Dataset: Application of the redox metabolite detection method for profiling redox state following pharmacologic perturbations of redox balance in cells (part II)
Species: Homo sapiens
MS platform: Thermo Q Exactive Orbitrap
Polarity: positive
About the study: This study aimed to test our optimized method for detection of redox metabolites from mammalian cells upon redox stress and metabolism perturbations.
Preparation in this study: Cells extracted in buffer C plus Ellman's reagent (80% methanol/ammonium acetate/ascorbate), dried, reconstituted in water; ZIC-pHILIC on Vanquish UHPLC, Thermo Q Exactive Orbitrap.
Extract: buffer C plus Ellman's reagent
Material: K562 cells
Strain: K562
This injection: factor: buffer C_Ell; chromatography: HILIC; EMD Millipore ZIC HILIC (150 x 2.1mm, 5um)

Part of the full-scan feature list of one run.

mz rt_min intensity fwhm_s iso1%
523.342 14.18 2.7e6 19 20
175.111 14.18 2.6e6 22 -
130.097 14.18 2.1e6 19 6
386.206 14.22 5.0e6 37 14
74.096 14.22 2.9e6 28 -
185.127 14.22 2.0e6 26 -
371.212 14.25 4.2e6 28 -
175.127 14.25 2.4e6 19 -
146.165 14.44 2.8e6 103 -
74.096 14.47 3.3e6 114 -
189.134 14.69 2.0e6 22 9
175.119 16.15 2.1e6 9 -
118.086 16.73 2.6e6 273 -
74.096 17.39 2.6e6 70 -
146.165 18.16 3.1e6 151 -
74.096 18.49 2.7e6 57 -
234.077 18.78 1.4e6 43 9
358.892 18.88 2.6e6 23 -
526.883 18.88 2.1e6 23 9
128.948 18.88 1.4e6 9 -
234.917 18.92 8.8e7 26 2
340.881 18.92 4.4e7 23 4
380.874 18.92 2.9e7 23 -
446.845 18.92 2.4e7 21 5
486.838 18.92 1.3e7 21 -
552.810 18.92 1.3e7 23 7
424.863 18.92 1.1e7 23 5
208.938 18.92 5.4e6 23 -
636.791 18.92 5.2e6 19 8
658.773 18.92 5.1e6 19 9
592.802 18.92 4.7e6 21 -
592.827 18.92 4.6e6 21 -
614.809 18.92 4.5e6 21 9
570.846 18.92 4.0e6 23 9
676.809 18.92 3.6e6 19 -
464.882 18.92 3.5e6 23 -
698.791 18.92 2.9e6 23 11
720.773 18.92 2.8e6 19 10
804.757 18.92 2.1e6 19 -
698.764 18.92 1.7e6 19 9
826.738 18.92 1.4e6 19 -
354.894 18.92 1.4e6 23 -
822.792 18.92 1.4e6 19 -
581.837 18.92 1.3e6 19 11
499.827 18.92 1.3e6 19 -
128.953 18.95 2.4e8 28 1
274.909 18.95 7.4e7 23 2
168.946 18.95 2.9e7 28 1
318.899 18.95 1.1e7 23 4
402.881 18.95 9.6e6 23 5
508.846 18.95 6.1e6 23 7
782.773 18.95 2.3e6 19 17
764.736 18.95 2.1e6 19 -
632.846 18.95 2.0e6 21 9
738.810 18.95 1.8e6 23 -
380.899 18.95 1.7e6 23 -
420.866 18.95 1.6e6 21 -
760.791 18.95 1.5e6 19 12
742.756 18.95 1.5e6 19 -
716.828 18.95 1.4e6 23 -
541.819 18.95 1.4e6 19 -
530.828 18.99 5.8e6 21 -
296.917 18.99 5.2e6 28 -
486.864 18.99 4.8e6 23 -
252.928 18.99 3.6e6 26 -
654.828 18.99 3.6e6 19 -
314.902 18.99 3.2e6 23 -
435.854 18.99 1.8e6 21 -
548.865 18.99 1.7e6 23 -
393.863 18.99 1.4e6 21 -
128.949 18.99 1.3e6 15 -
128.959 19.02 1.6e6 17 -
906.774 19.02 1.3e6 21 14
128.948 19.02 1.3e6 19 -
144.927 19.49 4.6e6 13 1
160.901 19.49 3.5e6 7 -
176.875 19.57 7.9e6 7 -
94.929 19.64 6.9e6 9 -
298.813 19.64 2.1e6 22 3
162.899 19.64 1.3e6 22 -
216.867 19.64 1.2e6 22 -
176.875 19.75 3.5e7 20 1
94.929 19.75 7.0e6 15 -
314.787 19.75 4.1e6 20 2
232.841 19.75 2.4e6 17 -
276.831 19.75 1.7e6 17 -
376.787 19.75 1.2e6 20 4
250.050 19.78 2.3e6 41 8
74.096 20.26 2.4e6 93 -
74.096 20.48 2.4e6 9 -
